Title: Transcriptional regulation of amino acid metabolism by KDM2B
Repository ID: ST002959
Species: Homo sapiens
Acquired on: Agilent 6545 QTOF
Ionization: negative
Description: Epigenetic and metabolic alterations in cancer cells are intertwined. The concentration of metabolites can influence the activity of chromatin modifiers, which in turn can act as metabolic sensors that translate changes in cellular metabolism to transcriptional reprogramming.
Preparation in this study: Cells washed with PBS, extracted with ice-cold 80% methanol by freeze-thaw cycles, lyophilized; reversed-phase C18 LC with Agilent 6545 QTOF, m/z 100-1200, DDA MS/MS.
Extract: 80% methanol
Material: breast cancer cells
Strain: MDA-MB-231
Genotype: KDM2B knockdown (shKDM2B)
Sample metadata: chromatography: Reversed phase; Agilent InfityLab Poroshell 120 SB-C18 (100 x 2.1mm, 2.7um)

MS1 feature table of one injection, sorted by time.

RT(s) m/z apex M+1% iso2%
255 225.088 1.3e5 12 -
255 346.163 5.5e4 17 -
255 604.905 6.8e4 - -
256 259.048 5.7e4 - -
256 447.210 4.4e4 26 -
256 312.095 7.1e4 - -
256 166.014 4.0e4 - -
256 489.130 3.9e4 21 -
258 249.063 1.4e5 10 -
258 355.097 5.8e4 - -
259 237.101 1.8e5 8 31
259 269.112 5.7e4 - -
259 301.050 4.9e4 29 -
260 218.030 1.2e5 - -
260 233.931 4.2e4 - -
260 702.368 5.0e4 34 -
261 162.838 2.6e5 - -
262 481.108 1.7e5 19 10
262 221.093 1.1e5 11 -
262 352.065 8.7e4 13 8
262 196.035 4.5e4 - -
263 123.945 7.0e4 - -
264 236.059 1.5e5 - -
264 316.151 4.2e4 - -
264 258.146 1.7e5 - -
264 177.844 9.6e4 - -
264 291.102 3.6e4 - -
264 159.859 3.6e4 - -
264 227.894 3.5e4 - -
265 221.851 2.0e5 - -
265 116.034 1.0e5 - -
265 170.870 8.1e4 - -
265 432.108 7.5e4 19 -
265 185.874 6.5e4 - -
265 172.867 6.0e4 - -
265 138.906 4.4e4 - -
265 192.928 1.1e5 - -
265 225.897 1.1e5 - -
265 267.112 5.8e4 - -
265 230.883 5.5e4 - -
265 157.862 5.2e4 - -
265 258.916 4.4e4 - -
265 187.872 4.0e4 - -
265 307.857 3.6e4 - -
266 207.931 2.6e5 - -
266 205.839 2.1e5 - -
266 179.841 8.9e4 - -
266 265.859 6.2e4 - -
266 189.931 5.7e4 - -
266 103.919 5.4e4 - -
266 126.880 5.4e4 - -
266 318.109 4.6e4 - -
266 215.868 1.1e5 - -
266 188.932 1.0e5 - -
267 336.859 3.8e4 - -
267 229.882 1.4e5 - -
268 180.899 3.4e5 - -
268 223.848 2.1e5 - -
268 136.909 1.4e5 - -
268 102.947 1.1e5 - -
268 182.896 1.0e5 - -
268 228.885 7.9e4 - -
268 209.833 6.9e4 - -
268 217.865 6.2e4 - -
268 267.856 5.8e4 - -
268 220.855 5.5e4 - -
268 222.852 5.4e4 - -
268 191.932 4.5e4 - -
268 125.872 4.0e4 - -
268 233.877 3.5e4 - -
268 219.931 3.8e4 - -
269 160.841 2.5e5 - -
269 491.183 5.8e4 22 -
269 158.013 5.2e4 - -
270 117.018 1.2e5 - -
270 198.808 3.8e4 - -
271 206.045 1.1e5 - -
271 343.977 7.5e4 - -
271 295.106 6.1e4 - -
271 447.209 5.9e4 - -
271 318.029 3.6e5 11 -
271 146.081 3.4e5 - -
271 342.968 3.3e5 - -
271 281.099 3.3e5 8 -
271 316.080 2.9e5 - -
271 382.938 2.4e5 10 11
271 344.966 2.1e5 - -
271 478.241 2.0e5 25 -
271 276.062 1.5e5 - -
271 404.941 1.3e5 37 109
271 88.039 1.2e5 - -
271 307.999 1.2e5 - -
271 459.196 1.1e5 23 -
271 306.992 1.1e5 - -
271 272.023 1.0e5 - -
271 348.062 9.5e4 - -
271 364.034 9.3e4 - -
271 243.103 7.9e4 - -
271 445.199 7.6e4 - -
271 490.126 7.2e4 - -
